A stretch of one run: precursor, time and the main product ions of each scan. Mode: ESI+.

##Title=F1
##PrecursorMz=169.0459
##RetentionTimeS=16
105.9629 (0.12)
105.9986 (0.14)
124.0359 (0.14)
128.0182 (0.28)
128.9924 (0.12)
140.0051 (0.11)
142.0861 (0.11)
145.0105 (0.65)
146.0124 (0.20)
151.0361 (0.08)
156.0223 (0.13)
159.0459 (0.16)
161.0294 (0.11)
163.0204 (1.00)
164.0237 (0.36)
165.0172 (0.15)
167.0711 (0.16)
169.0466 (0.23)

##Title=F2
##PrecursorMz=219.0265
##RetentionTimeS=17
85.0249 (0.02)
103.0635 (0.03)
104.0684 (0.06)
119.0163 (0.02)
128.0736 (0.04)
144.1048 (0.07)
145.0912 (0.03)
150.8523 (0.04)
160.0951 (0.02)
164.0667 (0.02)
172.0980 (0.12)
174.0756 (0.02)
176.9638 (0.02)
179.0390 (0.02)
190.9905 (0.02)
208.9897 (0.02)
209.0523 (0.04)
219.0250 (1.00)

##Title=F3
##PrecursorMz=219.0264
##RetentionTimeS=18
90.0561 (0.49)
103.0285 (0.15)
104.9991 (0.18)
113.0698 (0.17)
126.0911 (0.55)
128.0704 (0.44)
130.0444 (0.17)
134.9978 (0.21)
143.0071 (0.17)
163.0491 (0.33)
164.0805 (0.17)
171.9236 (0.17)
172.0954 (1.00)
175.0551 (0.18)
184.0927 (0.16)
188.0743 (0.16)
192.0137 (0.23)
202.0669 (0.41)

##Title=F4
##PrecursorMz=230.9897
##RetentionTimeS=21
132.0528 (0.15)
142.0878 (0.14)
143.0891 (0.37)
153.0139 (0.12)
168.0023 (0.12)
175.1125 (0.12)
176.0398 (0.13)
187.1126 (0.13)
191.0495 (0.14)
192.0551 (0.12)
206.9812 (0.12)
212.0129 (0.24)
212.0844 (0.13)
213.0543 (0.16)
221.0104 (0.21)
229.0841 (0.34)
229.1567 (0.30)
230.9894 (1.00)

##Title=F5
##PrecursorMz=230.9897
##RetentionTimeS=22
103.9089 (0.36)
131.0522 (0.48)
141.0198 (0.34)
149.0319 (0.47)
173.0777 (0.36)
175.0365 (0.46)
176.0456 (1.00)
176.9901 (0.51)
185.0450 (0.43)
188.0463 (0.46)
190.9864 (0.38)
209.0013 (0.42)
212.0094 (0.72)
213.0236 (0.60)
214.0548 (0.74)
229.0860 (0.44)
229.1471 (0.67)
230.9893 (0.73)

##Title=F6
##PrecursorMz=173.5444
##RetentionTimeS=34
102.0096 (0.04)
119.0156 (0.05)
125.0029 (0.06)
130.0246 (0.07)
133.0117 (0.05)
147.0214 (0.05)
148.0361 (0.05)
149.0287 (0.05)
150.0044 (0.06)
151.0231 (0.08)
153.0375 (0.08)
156.1250 (0.05)
162.0033 (0.09)
162.0339 (0.24)
163.0074 (0.05)
164.1331 (0.04)
165.0078 (0.08)
171.0414 (1.00)

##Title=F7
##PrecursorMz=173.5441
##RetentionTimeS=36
84.9575 (0.05)
97.0270 (0.06)
116.9730 (0.04)
118.0285 (0.04)
125.0417 (0.06)
143.0010 (0.04)
144.9592 (0.04)
144.9826 (0.04)
156.9608 (0.04)
157.0456 (0.11)
161.0141 (0.12)
162.0347 (0.21)
164.9741 (0.05)
165.9121 (0.07)
170.9937 (0.04)
171.0215 (0.10)
171.0428 (1.00)
172.0388 (0.06)

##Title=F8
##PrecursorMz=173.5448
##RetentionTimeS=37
81.0342 (0.05)
84.0443 (0.05)
88.0180 (0.04)
98.9743 (0.05)
119.0166 (0.08)
128.0238 (0.09)
130.0492 (0.05)
133.0195 (0.04)
142.9846 (0.04)
143.0039 (0.04)
148.0394 (0.13)
150.0135 (0.06)
156.9638 (0.06)
158.9953 (0.06)
162.0375 (0.27)
166.0417 (0.04)
167.1354 (0.04)
171.0415 (1.00)

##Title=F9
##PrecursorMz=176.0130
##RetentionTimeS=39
106.9924 (0.43)
114.9829 (0.38)
115.0560 (0.24)
122.0185 (0.32)
129.0162 (0.27)
141.9662 (0.28)
146.9972 (0.23)
156.9597 (0.64)
157.9979 (0.59)
158.9706 (0.20)
159.0605 (0.31)
159.1216 (0.23)
172.9915 (0.28)
176.0132 (1.00)

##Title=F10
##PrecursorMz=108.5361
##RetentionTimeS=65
87.0019 (0.24)
96.0091 (0.09)
97.5157 (0.30)
98.5120 (1.00)
98.8493 (0.05)

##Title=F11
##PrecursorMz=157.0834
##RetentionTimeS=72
86.9448 (0.12)
106.9616 (0.15)
106.9916 (0.54)
114.9689 (0.09)
125.0021 (1.00)
128.0157 (0.10)
129.9685 (0.10)
133.9800 (0.29)
135.9467 (0.16)
139.1432 (0.15)
142.9857 (0.33)
148.0242 (0.09)
150.0633 (0.14)

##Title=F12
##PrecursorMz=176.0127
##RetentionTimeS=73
85.9800 (0.67)
106.9878 (0.81)
125.0003 (0.72)
128.9846 (0.33)
129.0526 (0.61)
134.0944 (0.31)
134.9412 (0.67)
156.9692 (0.69)
157.9975 (0.50)
158.9712 (0.83)
158.9939 (0.64)
159.9724 (1.00)
161.9173 (0.69)
164.0306 (0.75)
166.9875 (0.42)
171.0347 (0.61)

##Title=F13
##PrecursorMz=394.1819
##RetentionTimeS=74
113.0604 (0.15)
121.0628 (0.17)
127.0441 (0.12)
146.0926 (0.22)
146.1145 (0.11)
147.0198 (0.12)
172.9926 (0.11)
182.0506 (0.11)
199.9772 (0.12)
291.0034 (0.15)
308.1433 (0.78)
308.1679 (0.49)
309.1508 (0.13)
312.0805 (0.12)
326.0511 (0.12)
354.8866 (0.13)
377.8938 (0.14)
394.1845 (1.00)

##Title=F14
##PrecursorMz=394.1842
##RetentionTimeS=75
160.0726 (0.10)
171.0636 (0.13)
177.0649 (0.11)
188.1024 (0.13)
232.1731 (0.11)
270.0905 (0.10)
290.1433 (0.13)
293.8780 (0.11)
308.1456 (1.00)
308.1647 (0.82)
309.1852 (0.17)
348.1264 (0.11)
353.0651 (0.12)
357.1416 (0.10)
369.1086 (0.10)
377.8982 (0.17)
392.1271 (0.12)
394.1804 (0.53)

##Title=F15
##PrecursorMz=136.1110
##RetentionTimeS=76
105.0685 (0.30)
136.1124 (1.00)

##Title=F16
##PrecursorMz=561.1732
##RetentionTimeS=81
95.0232 (0.04)
132.0796 (0.05)
144.0792 (0.05)
146.0581 (0.12)
147.0437 (0.38)
188.0440 (0.06)
188.0702 (0.80)
189.0708 (0.06)
205.0972 (1.00)
206.1010 (0.07)
246.0276 (0.05)
288.0552 (0.04)
337.1038 (0.03)
387.9433 (0.04)
474.2014 (0.03)
487.1190 (0.03)
487.5177 (0.04)
559.1688 (0.05)

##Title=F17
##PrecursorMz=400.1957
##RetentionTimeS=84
83.0481 (0.04)
97.0258 (0.03)
109.0257 (0.05)
121.0635 (0.52)
122.0686 (0.03)
127.0359 (0.08)
138.0910 (0.28)
139.0995 (0.03)
145.0512 (0.04)
163.0682 (0.02)
187.0607 (0.02)
225.0537 (0.02)
227.0929 (0.03)
346.1680 (0.03)
371.0228 (0.02)
382.1830 (0.07)
383.1912 (0.03)
400.1964 (1.00)

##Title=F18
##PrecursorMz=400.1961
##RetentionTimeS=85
109.0293 (0.04)
121.0258 (0.03)
121.0638 (0.60)
122.0615 (0.04)
138.0902 (0.24)
145.0475 (0.04)
147.0441 (0.19)
152.0702 (0.03)
203.0609 (0.03)
203.0997 (0.03)
209.0860 (0.03)
223.1315 (0.05)
227.0917 (0.09)
245.1078 (0.04)
364.1773 (0.03)
382.1800 (0.11)
398.1914 (0.06)
400.1968 (1.00)

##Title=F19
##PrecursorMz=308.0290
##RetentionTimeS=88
116.9855 (0.06)
131.0532 (0.07)
147.0416 (0.16)
150.0953 (0.06)
206.0542 (0.07)
218.0822 (0.09)
246.1123 (0.20)
253.0207 (0.06)
270.9711 (0.06)
279.8171 (0.07)
281.1531 (0.06)
289.1348 (0.07)
292.0062 (0.07)
292.2324 (0.06)
306.0635 (0.10)
306.0990 (0.07)
306.1342 (1.00)
306.1828 (0.07)

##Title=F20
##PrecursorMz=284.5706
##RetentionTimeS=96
111.0234 (0.06)
121.0292 (0.07)
127.0376 (0.06)
161.0121 (0.08)
163.0379 (1.00)
164.0412 (0.15)
165.0294 (0.06)
175.0083 (0.07)
201.0046 (0.07)
203.0222 (0.08)
205.0551 (0.07)
219.0196 (0.16)
237.0247 (0.13)
264.0630 (0.13)
266.0622 (0.06)
273.0212 (0.08)
273.0626 (0.60)
275.0534 (0.06)

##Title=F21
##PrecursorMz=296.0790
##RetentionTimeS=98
85.0250 (0.06)
105.0327 (1.00)
112.9897 (0.06)
163.0381 (0.60)
191.0308 (0.05)
201.0088 (0.08)
207.0658 (0.08)
219.0168 (0.09)
221.0271 (0.07)
237.0281 (0.10)
255.0519 (0.07)
264.0552 (0.06)
273.0376 (0.08)
273.0641 (0.33)
279.0423 (0.06)
285.0624 (0.05)
291.0358 (0.11)
294.0453 (0.07)

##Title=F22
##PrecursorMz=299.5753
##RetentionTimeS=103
79.0565 (0.07)
110.9775 (0.09)
120.0783 (0.13)
146.9995 (0.08)
158.9949 (0.08)
179.1497 (0.08)
188.9910 (0.11)
193.0460 (0.33)
194.0507 (0.10)
201.0739 (0.11)
215.0418 (0.09)
215.0861 (0.09)
228.0189 (0.08)
237.0334 (0.08)
270.0039 (0.11)
270.0613 (0.08)
279.0624 (1.00)
297.0730 (0.16)

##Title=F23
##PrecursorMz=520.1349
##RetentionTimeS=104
129.0548 (0.24)
145.0497 (0.17)
159.1145 (0.19)
175.0397 (0.26)
178.0582 (0.16)
193.0487 (1.00)
194.0497 (0.44)
198.1267 (0.16)
209.0450 (0.48)
215.0267 (0.38)
223.0402 (0.16)
279.0611 (0.16)
327.0571 (0.20)
331.0961 (0.19)
355.1070 (0.44)
498.4245 (0.20)
507.5000 (0.40)
520.1310 (0.38)

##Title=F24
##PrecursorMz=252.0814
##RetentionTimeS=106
85.0266 (0.08)
88.0357 (0.07)
91.0533 (0.53)
92.0574 (0.09)
116.0316 (0.13)
134.0451 (1.00)
137.0278 (0.06)
170.0411 (0.10)
177.0552 (0.09)
188.9350 (0.08)
206.0801 (0.06)
234.0732 (0.22)
234.9532 (0.08)
234.9940 (0.08)
238.0784 (0.07)
240.0973 (0.06)
241.0332 (0.06)
252.0798 (0.55)

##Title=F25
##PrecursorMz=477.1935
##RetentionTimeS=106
121.0630 (0.13)
127.0448 (0.06)
130.9820 (0.02)
133.0341 (0.03)
145.0463 (0.05)
147.0410 (0.03)
149.0545 (0.03)
176.0426 (0.03)
206.0887 (0.03)
215.0758 (0.03)
281.1070 (0.05)
315.1393 (0.06)
335.0754 (0.02)
420.9323 (0.03)
474.1881 (0.04)
475.1772 (0.03)
475.2184 (0.03)
477.1937 (1.00)

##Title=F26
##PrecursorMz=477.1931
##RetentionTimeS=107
121.0658 (0.52)
137.0611 (0.13)
140.0485 (0.10)
165.0913 (0.09)
167.0683 (0.13)
176.0751 (0.10)
181.0485 (1.00)
199.0610 (0.09)
203.1822 (0.10)
213.9009 (0.09)
263.0880 (0.11)
274.1076 (0.10)
281.0987 (0.28)
301.0594 (0.08)
474.2264 (0.14)
475.1313 (0.11)
475.1800 (0.33)
477.1887 (0.58)

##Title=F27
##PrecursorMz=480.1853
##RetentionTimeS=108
81.0318 (0.05)
121.0644 (0.36)
138.0895 (0.16)
139.0967 (0.05)
145.0519 (0.03)
157.0835 (0.03)
180.1081 (0.04)
181.0495 (1.00)
182.0528 (0.07)
199.0611 (0.05)
257.0508 (0.04)
281.1081 (0.04)
325.0884 (0.07)
343.1033 (0.04)
463.1879 (0.04)
477.1467 (0.04)
477.1956 (0.04)
480.1880 (0.68)

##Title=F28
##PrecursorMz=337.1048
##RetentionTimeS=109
86.0841 (0.02)
104.0709 (0.03)
119.0467 (0.06)
147.0435 (1.00)
148.0459 (0.07)
176.0438 (0.03)
176.0687 (0.02)
187.1172 (0.03)
193.0536 (0.03)
207.0638 (0.03)
211.0051 (0.02)
228.1040 (0.02)
248.1221 (0.02)
256.1449 (0.02)
264.0982 (0.03)
298.9849 (0.03)
335.1277 (0.03)
337.1043 (0.50)

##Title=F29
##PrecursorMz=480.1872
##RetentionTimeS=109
121.0631 (0.27)
147.0419 (0.11)
176.0670 (0.11)
179.1414 (0.11)
181.0490 (1.00)
182.0540 (0.09)
201.0096 (0.09)
209.0912 (0.09)
242.1171 (0.10)
251.0696 (0.18)
257.0395 (0.08)
311.1496 (0.09)
315.3544 (0.09)
343.1019 (0.13)
385.1086 (0.11)
477.8620 (0.08)
478.2123 (0.10)
480.1909 (0.70)

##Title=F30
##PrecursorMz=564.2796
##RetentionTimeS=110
121.0631 (0.28)
122.0682 (0.14)
138.0896 (0.28)
146.1147 (0.10)
147.0424 (0.19)
159.1152 (0.20)
201.1310 (0.12)
201.1631 (0.15)
203.1811 (0.11)
207.0663 (0.12)
237.1829 (0.11)
247.1310 (0.16)
337.1019 (0.28)
391.1743 (0.11)
410.1883 (0.17)
519.5071 (0.12)
546.2645 (0.40)
564.2789 (1.00)

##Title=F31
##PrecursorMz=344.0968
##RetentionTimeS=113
97.0287 (0.04)
116.0535 (0.07)
134.0594 (1.00)
135.0635 (0.08)
145.0866 (0.05)
163.0763 (0.12)
181.0508 (0.08)
231.0914 (0.04)
243.1794 (0.05)
250.1229 (0.04)
251.0542 (0.05)
280.9980 (0.05)
291.0476 (0.05)
296.0753 (0.07)
324.9852 (0.07)
325.1033 (0.05)
325.1445 (0.05)
344.0943 (0.21)

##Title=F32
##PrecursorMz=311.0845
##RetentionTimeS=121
98.9740 (0.09)
130.9998 (0.04)
146.9937 (0.04)
161.0117 (0.07)
178.0258 (0.04)
193.0491 (1.00)
201.0070 (0.06)
203.0281 (0.08)
219.0159 (0.07)
237.0241 (0.11)
270.0710 (0.09)
273.0305 (0.05)
279.0614 (0.13)
288.0401 (0.04)
288.0698 (0.46)
289.0747 (0.04)
291.0402 (0.10)
297.0714 (0.05)

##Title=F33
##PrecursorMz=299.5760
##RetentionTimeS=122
121.0600 (0.07)
129.0732 (0.08)
149.0117 (0.09)
163.0401 (0.10)
172.0184 (0.07)
178.0275 (0.12)
189.0064 (0.10)
193.0186 (0.10)
193.0490 (1.00)
194.0558 (0.28)
251.0912 (0.08)
257.0602 (0.08)
259.0793 (0.08)
279.0996 (0.10)
281.9129 (0.07)
288.0630 (0.11)
288.1016 (0.24)
289.0670 (0.10)

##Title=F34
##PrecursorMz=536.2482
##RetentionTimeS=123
85.0279 (0.06)
121.0644 (0.26)
122.0673 (0.05)
131.0524 (0.06)
138.0873 (0.08)
177.0535 (0.05)
191.1062 (0.14)
207.0621 (0.19)
219.0992 (0.11)
222.1282 (0.06)
331.0857 (0.07)
359.1080 (0.05)
377.1201 (0.19)
405.0303 (0.05)
479.2136 (0.05)
518.2369 (0.08)
533.1451 (0.05)
536.2480 (1.00)

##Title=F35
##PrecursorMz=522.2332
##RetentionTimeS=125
85.0279 (0.06)
121.0273 (0.48)
121.0639 (0.35)
122.0586 (0.07)
138.0906 (0.20)
149.0981 (0.11)
161.1332 (0.08)
207.1387 (0.06)
209.1543 (0.42)
223.0973 (1.00)
224.0989 (0.09)
237.1842 (0.08)
367.1310 (0.10)
385.1564 (0.11)
386.1537 (0.07)
498.4927 (0.06)
507.4956 (0.10)
522.2319 (0.82)

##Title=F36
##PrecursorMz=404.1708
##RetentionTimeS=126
85.0284 (0.08)
105.0326 (0.21)
121.0647 (0.96)
122.0650 (0.13)
138.0910 (0.93)
139.0916 (0.07)
193.0951 (0.07)
195.1154 (0.08)
206.0660 (0.07)
211.0934 (0.12)
229.0972 (0.10)
249.0774 (0.23)
267.0941 (0.10)
309.2327 (0.08)
322.0853 (0.10)
343.0718 (0.08)
386.1544 (0.08)
404.1728 (1.00)

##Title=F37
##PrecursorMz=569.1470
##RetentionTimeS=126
130.0462 (0.13)
162.0215 (0.23)
179.0513 (0.19)
191.0367 (0.19)
203.0340 (0.37)
219.0655 (1.00)
220.0697 (0.20)
227.0524 (0.24)
233.0589 (0.17)
242.1138 (0.12)
261.0763 (0.17)
293.0837 (0.11)
308.0900 (0.51)
309.0918 (0.14)
321.0977 (0.15)
439.1202 (0.15)
567.1268 (0.12)
569.1473 (0.93)

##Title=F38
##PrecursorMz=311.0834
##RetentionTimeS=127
147.0453 (0.27)
147.0652 (0.44)
149.0573 (0.30)
170.9905 (0.37)
185.0129 (0.27)
193.0496 (0.95)
194.0513 (0.31)
206.9993 (0.36)
237.0271 (0.50)
249.0829 (0.38)
267.0161 (0.44)
270.0560 (0.48)
279.0633 (0.40)
287.0699 (0.30)
288.0697 (1.00)
291.0497 (0.42)
297.0752 (0.58)
309.1278 (0.45)

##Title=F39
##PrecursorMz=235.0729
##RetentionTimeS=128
85.0250 (0.20)
86.9318 (0.07)
127.0314 (0.42)
147.0439 (0.10)
147.0636 (0.11)
159.0009 (0.05)
171.0509 (0.44)
175.0389 (0.21)
177.0119 (0.07)
186.1043 (0.25)
203.0683 (1.00)
204.0745 (0.10)
219.0192 (0.08)
225.0705 (0.06)
230.0941 (0.44)
231.0172 (0.07)
232.0654 (0.06)
235.0722 (0.57)

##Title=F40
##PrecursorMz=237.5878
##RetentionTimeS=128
127.0315 (0.33)
128.0345 (0.04)
129.0266 (0.02)
153.0043 (0.02)
155.0600 (0.02)
157.0613 (0.02)
171.0464 (0.02)
175.0381 (0.22)
177.0484 (0.03)
186.1056 (0.32)
187.0381 (0.13)
187.1078 (0.04)
188.0990 (0.02)
203.0694 (1.00)
204.0761 (0.13)
230.0945 (0.48)
231.0968 (0.08)
236.0632 (0.03)

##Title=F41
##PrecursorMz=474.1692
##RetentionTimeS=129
125.0154 (0.03)
126.0240 (0.07)
127.0323 (0.19)
128.0292 (0.04)
138.0917 (0.03)
145.0282 (0.04)
175.0390 (0.06)
177.0545 (0.19)
185.0986 (0.54)
186.1036 (0.25)
187.0407 (0.03)
203.0701 (0.17)
230.0933 (0.03)
245.0793 (0.05)
430.1802 (1.00)
431.1805 (0.24)
432.1759 (0.05)
474.1703 (0.71)

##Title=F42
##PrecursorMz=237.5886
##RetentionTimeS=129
127.0311 (0.27)
128.0360 (0.06)
147.0429 (0.07)
156.0895 (0.02)
174.0186 (0.03)
175.0381 (0.32)
186.1063 (0.42)
187.0379 (0.09)
194.9586 (0.02)
201.0888 (0.03)
203.0697 (1.00)
204.0765 (0.13)
211.0801 (0.03)
219.1789 (0.03)
227.0750 (0.03)
230.0340 (0.02)
230.0954 (0.41)
231.0952 (0.06)

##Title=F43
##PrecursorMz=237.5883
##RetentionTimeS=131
125.9706 (0.14)
126.0249 (0.15)
127.0303 (0.32)
128.0355 (0.10)
147.1146 (0.12)
171.0251 (0.10)
175.0403 (0.22)
181.0346 (0.10)
186.1028 (0.29)
187.0774 (0.13)
194.0742 (0.12)
203.0704 (1.00)
204.0749 (0.37)
212.9634 (0.12)
216.9364 (0.12)
230.0979 (0.93)
230.9789 (0.10)
231.9182 (0.12)

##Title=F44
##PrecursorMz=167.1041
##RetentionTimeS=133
84.9593 (0.44)
102.9745 (0.10)
121.1017 (0.06)
125.9846 (0.14)
138.0724 (0.03)
143.9969 (0.23)
150.0748 (0.05)
152.0294 (0.06)
162.0065 (0.13)
167.1038 (1.00)

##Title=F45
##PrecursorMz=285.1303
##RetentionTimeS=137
120.0433 (0.03)
138.0329 (0.02)
164.9712 (0.03)
170.8449 (0.03)
185.0446 (0.03)
186.0506 (0.04)
191.0117 (0.03)
201.0386 (0.05)
210.0573 (0.03)
226.0401 (0.03)
243.0478 (0.03)
244.9326 (0.04)
249.0841 (0.03)
251.0143 (0.03)
263.9786 (0.03)
266.0361 (0.03)
267.0397 (0.06)
285.1300 (1.00)

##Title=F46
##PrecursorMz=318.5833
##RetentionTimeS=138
142.0624 (0.06)
161.0602 (0.12)
175.0388 (0.12)
178.0399 (0.06)
187.0337 (0.06)
203.0704 (0.16)
245.0816 (0.21)
246.0826 (0.07)
249.0494 (0.07)
259.0269 (0.07)
265.0058 (0.08)
279.0500 (0.09)
284.0195 (0.08)
298.0679 (0.14)
307.0758 (1.00)
308.7739 (0.06)
316.0309 (0.06)
316.0797 (0.16)

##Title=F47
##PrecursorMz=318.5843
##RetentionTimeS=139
86.0309 (0.09)
163.0424 (0.13)
175.0336 (0.14)
182.0768 (0.09)
184.0375 (0.09)
188.0667 (0.09)
218.0859 (0.10)
232.0130 (0.10)
232.0972 (0.09)
241.0531 (0.12)
245.0975 (0.14)
247.0956 (0.13)
250.0574 (0.10)
298.0686 (0.13)
302.0461 (0.09)
307.0757 (1.00)
308.0770 (0.12)
316.0771 (0.20)

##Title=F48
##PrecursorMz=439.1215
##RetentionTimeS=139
135.8992 (0.19)
165.0772 (0.18)
209.0707 (0.29)
231.1210 (0.16)
245.0175 (0.15)
275.0653 (0.23)
275.0857 (0.18)
285.1068 (0.25)
289.0462 (0.16)
308.0652 (0.16)
339.1084 (0.44)
353.0836 (1.00)
367.1632 (0.19)
376.0840 (0.17)
379.2056 (0.17)
409.0580 (0.18)
418.7802 (0.22)
439.1159 (0.88)

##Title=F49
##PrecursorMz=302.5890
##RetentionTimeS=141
98.9745 (0.26)
105.0326 (0.82)
116.9853 (0.23)
155.0262 (0.20)
165.0060 (0.24)
177.0060 (0.49)
200.0456 (0.21)
201.0077 (0.39)
219.0174 (0.48)
224.1061 (1.00)
237.0243 (0.58)
261.0244 (0.41)
262.0508 (0.34)
279.0393 (0.95)
280.0626 (0.41)
284.2218 (0.23)
298.0767 (0.71)
299.0652 (0.21)

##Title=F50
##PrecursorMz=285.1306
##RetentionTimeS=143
142.9284 (0.13)
143.0009 (0.14)
159.0316 (0.14)
199.0615 (0.15)
202.0584 (0.18)
209.0738 (0.12)
213.0588 (0.13)
218.0741 (0.23)
221.0322 (0.11)
224.0679 (0.25)
229.1176 (0.13)
242.0933 (0.24)
244.0768 (0.13)
244.9411 (0.14)
251.0652 (0.25)
269.9142 (0.13)
273.0754 (0.11)
285.1284 (1.00)

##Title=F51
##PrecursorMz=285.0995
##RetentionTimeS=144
150.0303 (0.18)
161.1297 (0.14)
175.0880 (0.14)
189.0510 (0.15)
201.0138 (0.16)
215.0714 (0.16)
220.0526 (0.14)
221.0779 (0.27)
232.9076 (0.15)
233.0767 (0.23)
234.0847 (0.18)
236.0858 (0.15)
242.0803 (1.00)
242.9889 (0.20)
243.0913 (0.16)
251.0849 (0.23)
259.0499 (0.21)
285.0976 (0.97)

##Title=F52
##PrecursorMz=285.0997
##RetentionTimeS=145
97.0646 (0.37)
123.0512 (0.48)
136.0786 (0.46)
146.0339 (0.39)
154.0402 (0.40)
191.1444 (0.30)
203.0609 (0.43)
213.1166 (0.40)
215.0221 (0.35)
227.0710 (0.30)
235.0940 (0.30)
242.0831 (1.00)
245.7253 (0.50)
251.0800 (0.83)
273.0251 (0.37)
274.0110 (0.50)
276.9196 (0.32)
283.2828 (0.46)

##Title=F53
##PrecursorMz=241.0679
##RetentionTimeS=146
95.0489 (0.03)
120.0802 (0.03)
123.1143 (0.02)
159.0645 (0.14)
176.9328 (0.03)
177.0395 (0.04)
181.0431 (0.22)
182.0464 (0.03)
184.9705 (0.02)
189.0547 (0.04)
193.9875 (0.05)
203.0323 (0.07)
208.0261 (0.03)
220.1138 (0.02)
221.0317 (0.03)
228.0803 (0.03)
235.0496 (0.02)
241.0679 (1.00)

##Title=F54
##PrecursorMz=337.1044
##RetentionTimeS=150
86.9881 (0.04)
89.0610 (0.06)
116.9883 (0.05)
125.0199 (0.05)
129.1004 (0.04)
158.9940 (0.05)
167.0672 (0.06)
170.1065 (0.04)
178.0583 (0.05)
209.0491 (0.04)
218.0551 (0.04)
229.0847 (0.05)
240.0447 (0.05)
245.0884 (0.05)
294.9169 (0.11)
302.9698 (0.04)
307.0713 (0.05)
337.1068 (1.00)

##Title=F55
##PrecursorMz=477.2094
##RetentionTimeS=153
85.0285 (0.05)
97.0279 (0.08)
105.0155 (0.03)
115.0380 (0.13)
127.0374 (0.06)
133.0485 (0.09)
137.1067 (0.13)
145.0478 (0.04)
163.0583 (0.04)
165.1016 (0.42)
183.1131 (1.00)
184.1152 (0.07)
195.1737 (0.02)
211.1701 (0.02)
297.1455 (0.03)
345.1656 (0.24)
346.1695 (0.05)
477.2082 (0.27)

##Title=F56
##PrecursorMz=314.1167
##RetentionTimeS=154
97.9871 (0.16)
109.0993 (0.19)
135.1258 (0.18)
137.0577 (0.15)
142.0165 (0.13)
149.0594 (1.00)
186.0097 (0.17)
189.0896 (0.16)
198.1402 (0.13)
220.0687 (0.13)
261.0994 (0.19)
267.0771 (0.21)
273.0190 (0.19)
282.0925 (0.16)
292.0469 (0.14)
292.1163 (0.14)
294.0964 (0.16)
306.0724 (0.15)

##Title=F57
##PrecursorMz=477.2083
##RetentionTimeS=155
115.0372 (0.06)
133.0508 (0.11)
133.0991 (0.06)
153.0685 (0.04)
165.1005 (0.16)
183.0651 (0.04)
183.1125 (1.00)
184.1148 (0.07)
191.1485 (0.04)
227.0891 (0.09)
227.1658 (0.05)
241.0494 (0.05)
315.1480 (0.04)
345.1740 (0.19)
428.2179 (0.04)
471.2043 (0.04)
474.6750 (0.06)
475.1924 (0.06)

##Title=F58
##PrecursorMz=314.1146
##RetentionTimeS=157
105.0316 (0.42)
115.0339 (0.26)
149.0632 (1.00)
158.9935 (0.21)
203.0253 (0.42)
203.0515 (0.20)
209.0524 (0.20)
213.0582 (0.20)
215.0396 (0.25)
216.0947 (0.28)
224.1116 (0.37)
236.0852 (0.38)
265.1017 (0.20)
294.7746 (0.25)
295.3130 (0.24)
298.0688 (0.27)
304.0973 (0.45)
305.1044 (0.26)

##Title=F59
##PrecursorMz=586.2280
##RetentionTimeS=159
127.0395 (0.03)
147.0384 (0.03)
174.0879 (0.04)
175.0396 (0.12)
179.0719 (0.03)
200.1067 (0.05)
207.0656 (0.32)
208.0684 (0.04)
218.1164 (0.35)
219.1188 (0.04)
228.1035 (0.05)
232.0955 (0.03)
260.1281 (0.04)
380.1706 (1.00)
381.1708 (0.14)
382.1667 (0.03)
386.0847 (0.03)
586.2289 (0.63)

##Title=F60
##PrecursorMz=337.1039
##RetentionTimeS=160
133.0692 (0.07)
191.0179 (0.06)
205.0542 (0.06)
212.0704 (0.06)
218.0586 (0.05)
274.1375 (0.05)
290.0972 (0.05)
290.9011 (0.05)
297.0628 (0.06)
303.1289 (0.05)
306.1132 (0.09)
307.0963 (0.05)
312.9255 (0.12)
313.9245 (0.14)
318.0757 (0.07)
329.8821 (0.05)
335.0748 (0.05)
337.1055 (1.00)

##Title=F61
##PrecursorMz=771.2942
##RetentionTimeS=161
105.0312 (0.11)
121.0619 (0.26)
137.0613 (0.09)
138.0893 (0.17)
207.0767 (0.12)
224.0062 (0.09)
224.1072 (0.49)
225.1099 (0.21)
234.0844 (0.12)
242.1123 (0.12)
512.1982 (0.17)
513.1848 (0.11)
515.7142 (0.09)
530.1854 (0.30)
547.9985 (0.10)
656.7123 (0.10)
750.7650 (0.10)
771.2953 (1.00)

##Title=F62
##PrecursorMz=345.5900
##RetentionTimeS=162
77.0379 (0.07)
105.0326 (1.00)
140.9846 (0.08)
159.0005 (0.08)
171.0263 (0.15)
183.1148 (0.12)
201.0068 (0.10)
208.9781 (0.11)
224.1056 (0.82)
226.9861 (0.15)
237.0279 (0.51)
244.9960 (0.12)
268.9947 (0.15)
279.0344 (0.31)
285.0751 (0.08)
287.0090 (0.30)
298.0760 (0.08)
329.0147 (0.20)

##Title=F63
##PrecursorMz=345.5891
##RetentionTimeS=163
105.0325 (1.00)
106.0378 (0.18)
196.9738 (0.18)
218.0031 (0.16)
219.0191 (0.19)
224.1074 (0.98)
226.9853 (0.20)
234.0404 (0.19)
237.0287 (0.49)
243.0334 (0.27)
243.1711 (0.17)
244.9956 (0.40)
261.0280 (0.17)
279.0380 (0.87)
287.0091 (0.56)
298.0733 (0.17)
299.0051 (0.15)
328.2310 (0.18)

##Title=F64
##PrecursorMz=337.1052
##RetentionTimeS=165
159.1211 (0.05)
177.0578 (0.11)
178.0626 (0.05)
191.0820 (0.04)
222.0872 (0.05)
224.1014 (0.04)
230.0902 (0.06)
248.9309 (0.05)
260.7076 (0.05)
267.0644 (0.04)
272.0582 (0.04)
285.1190 (0.05)
294.8881 (0.05)
305.0743 (0.06)
314.9644 (0.08)
319.2115 (0.05)
323.0874 (0.05)
337.1062 (1.00)

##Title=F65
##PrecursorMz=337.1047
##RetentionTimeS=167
85.0302 (0.04)
145.0229 (0.05)
177.0536 (0.11)
178.0558 (0.06)
198.0780 (0.04)
199.0812 (0.04)
209.0961 (0.04)
222.0974 (0.04)
246.0961 (0.05)
252.1087 (0.04)
291.0180 (0.04)
293.0408 (0.06)
307.0456 (0.04)
312.9322 (0.05)
321.0946 (0.13)
335.1602 (0.06)
335.2375 (0.04)
337.1031 (1.00)

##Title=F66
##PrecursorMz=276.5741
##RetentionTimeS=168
119.0488 (0.08)
143.0008 (0.12)
147.0441 (0.22)
161.0136 (0.16)
175.0375 (0.49)
179.0210 (0.15)
185.0137 (0.12)
203.0223 (0.47)
207.0656 (1.00)
208.0687 (0.10)
213.0440 (0.08)
221.0333 (0.17)
222.0471 (0.49)
231.0537 (0.10)
256.0612 (0.53)
257.0638 (0.15)
263.0468 (0.15)
265.0645 (0.31)

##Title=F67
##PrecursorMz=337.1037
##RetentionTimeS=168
119.0491 (0.04)
127.0406 (0.04)
137.0604 (0.06)
147.0449 (0.04)
177.0543 (0.22)
228.0914 (0.06)
252.1080 (0.06)
263.1178 (0.05)
274.0901 (0.04)
276.0672 (0.04)
294.9167 (0.04)
305.0851 (0.08)
308.0444 (0.04)
308.0854 (0.04)
315.7106 (0.04)
319.1712 (0.04)
324.9100 (0.04)
337.1064 (1.00)

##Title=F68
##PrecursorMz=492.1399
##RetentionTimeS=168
119.0491 (0.05)
147.0440 (0.05)
149.0166 (0.02)
175.0390 (0.20)
176.0430 (0.03)
207.0651 (1.00)
208.0695 (0.12)
229.0863 (0.05)
231.1309 (0.02)
247.0983 (0.08)
351.1057 (0.05)
369.1195 (0.20)
391.1053 (0.06)
409.1129 (0.46)
410.1138 (0.06)
440.1196 (0.03)
490.1304 (0.02)

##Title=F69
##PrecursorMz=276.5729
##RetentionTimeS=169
175.0385 (0.41)
179.0220 (0.23)
191.0442 (0.21)
203.0215 (0.47)
203.0767 (0.38)
207.0637 (0.72)
208.0664 (0.24)
222.0427 (0.43)
231.0499 (0.27)
234.9502 (0.90)
235.9529 (0.34)
245.0422 (0.20)
246.0988 (0.23)
252.9603 (0.41)
256.0651 (1.00)
257.9577 (0.23)
259.0928 (0.21)
265.0724 (0.34)

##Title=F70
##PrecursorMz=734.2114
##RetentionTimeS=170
121.0642 (0.19)
131.0501 (0.06)
175.0403 (0.22)
176.0423 (0.18)
187.0391 (0.13)
203.0688 (1.00)
204.0739 (0.11)
219.1810 (0.06)
231.0997 (0.06)
232.1065 (0.06)
245.0792 (0.34)
377.1238 (0.06)
386.1500 (0.08)
403.1927 (0.05)
605.0937 (0.06)
731.2599 (0.06)
732.3259 (0.06)
734.2119 (0.87)

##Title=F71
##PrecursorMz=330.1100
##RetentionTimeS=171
85.0278 (0.71)
149.0607 (0.19)
150.0638 (0.15)
175.0410 (0.42)
176.0406 (0.22)
203.0245 (0.25)
219.0157 (0.21)
226.0776 (0.15)
234.0653 (0.56)
237.0286 (0.62)
285.0406 (0.20)
289.0785 (0.21)
298.0869 (0.72)
305.0753 (0.17)
307.0958 (1.00)
316.0675 (0.26)
316.1002 (0.71)
328.1650 (0.23)

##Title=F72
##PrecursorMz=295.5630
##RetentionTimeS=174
143.0006 (0.11)
161.0112 (0.09)
189.0071 (0.11)
189.0499 (0.28)
201.0545 (0.12)
203.0734 (0.13)
217.0846 (0.10)
219.0161 (0.11)
245.0806 (0.60)
259.0742 (0.11)
259.0985 (0.22)
263.0911 (0.11)
284.0559 (1.00)
284.2545 (0.08)
285.0380 (0.16)
286.1262 (0.09)
293.0595 (0.74)
294.0568 (0.10)

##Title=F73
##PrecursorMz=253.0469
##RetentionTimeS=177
99.9835 (0.04)
112.0782 (0.04)
134.0606 (0.04)
161.1364 (0.04)
169.9126 (0.03)
177.0041 (0.04)
177.0962 (0.03)
198.9185 (0.05)
203.0211 (0.03)
216.0447 (0.03)
217.9296 (0.03)
220.0711 (0.04)
231.1016 (0.03)
234.0263 (0.03)
234.9539 (0.09)
235.9034 (0.04)
240.0645 (0.03)
253.0448 (1.00)

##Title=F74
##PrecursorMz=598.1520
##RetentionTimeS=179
85.0263 (0.09)
177.0278 (0.09)
207.0669 (0.15)
243.1025 (0.11)
258.0305 (0.10)
272.0864 (0.16)
273.0583 (1.00)
274.0664 (0.26)
275.0632 (0.14)
337.1036 (0.33)
338.1006 (0.13)
363.0670 (0.08)
451.0907 (0.11)
580.1359 (0.32)
581.1519 (0.16)
595.6799 (0.10)
596.1883 (0.10)
598.1544 (0.36)

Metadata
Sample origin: Citrus sinensis
Instrument: maXis 4G
Preparation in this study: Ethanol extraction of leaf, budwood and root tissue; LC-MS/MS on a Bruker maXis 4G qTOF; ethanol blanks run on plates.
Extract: ethanol
Strain: Hamlin scion
Material: Roots
Data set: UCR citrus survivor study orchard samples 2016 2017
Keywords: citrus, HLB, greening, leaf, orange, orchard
